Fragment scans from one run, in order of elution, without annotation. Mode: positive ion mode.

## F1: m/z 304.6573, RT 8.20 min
TOP (> 50 %): m/z 184.0771
HIGH (15–50 %): m/z 91.0385 / 154.9389 / 158.9956 / 159.0505 / 167.0463 / 216.9794 / 228.9758 / 246.9865 / 250.1460

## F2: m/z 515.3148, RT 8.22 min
TOP (> 50 %): m/z 104.1078 / 459.2495 / 515.3158
HIGH (15–50 %): m/z 313.2758
MID (4–15 %): m/z 86.0980 / 146.9828 / 184.0734 / 216.9786 / 460.2525 / 478.3299

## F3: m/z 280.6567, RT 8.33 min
TOP (> 50 %): m/z 184.0733
HIGH (15–50 %): m/z 76.0549 / 86.0969 / 106.0516 / 154.9438 / 172.9530 / 210.9762 / 240.1000 / 246.9828 / 247.9845

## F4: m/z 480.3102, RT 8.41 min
TOP (> 50 %): m/z 104.1078 / 184.0723 / 339.2917 / 480.3173
HIGH (15–50 %): m/z 125.0018
MID (4–15 %): m/z 166.0632 / 240.1008 / 308.2966 / 339.2578 / 340.2900

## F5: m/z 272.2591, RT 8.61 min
TOP (> 50 %): m/z 158.9666 / 190.9631 / 214.2160 / 263.1480
HIGH (15–50 %): m/z 104.1049 / 117.9628 / 121.1023 / 162.9441 / 246.9892 / 260.0165

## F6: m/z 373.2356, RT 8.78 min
TOP (> 50 %): m/z 373.2374
HIGH (15–50 %): m/z 371.2306
MID (4–15 %): m/z 120.0893 / 158.9443 / 280.1019 / 281.2523 / 311.1969 / 334.1189 / 355.0754 / 366.2629

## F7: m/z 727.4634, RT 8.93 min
TOP (> 50 %): m/z 727.4640
MID (4–15 %): m/z 184.0750 / 641.3502
LOW (≤ 4 %): m/z 248.2121 / 341.3113 / 347.1736 / 639.2947 / 686.1290 / 723.5142 / 724.5101

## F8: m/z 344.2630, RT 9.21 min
TOP (> 50 %): m/z 344.2610
HIGH (15–50 %): m/z 240.2733 / 298.2635
MID (4–15 %): m/z 103.0367 / 109.1037 / 207.0974 / 243.1101 / 299.2624 / 307.2320 / 342.1800

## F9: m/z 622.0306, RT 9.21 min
TOP (> 50 %): m/z 622.0314
HIGH (15–50 %): m/z 619.4390
MID (4–15 %): m/z 214.9894 / 246.9814 / 267.9410 / 283.0256 / 425.1916 / 540.0180 / 557.1353 / 563.3204

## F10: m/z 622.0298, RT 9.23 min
TOP (> 50 %): m/z 622.0303
HIGH (15–50 %): m/z 540.0018
MID (4–15 %): m/z 184.0694 / 245.9330 / 310.0258 / 443.2515 / 475.9973 / 554.1667 / 563.3195 / 603.0888

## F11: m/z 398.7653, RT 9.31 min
TOP (> 50 %): m/z 337.2042 / 398.7658
HIGH (15–50 %): m/z 313.2061 / 331.2161 / 338.2113 / 339.2228 / 355.2203
MID (4–15 %): m/z 339.2460 / 358.2374 / 376.8910

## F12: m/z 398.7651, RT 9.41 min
TOP (> 50 %): m/z 337.2070
HIGH (15–50 %): m/z 331.2154 / 339.2227 / 398.7628
MID (4–15 %): m/z 139.0331 / 166.0526 / 185.0844 / 208.0719 / 298.1459 / 313.2109

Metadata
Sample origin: Mus musculus
MS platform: maXis
Material: placenta
Treatment: control with PIC
Title: CalTech murine model autism study
Tags: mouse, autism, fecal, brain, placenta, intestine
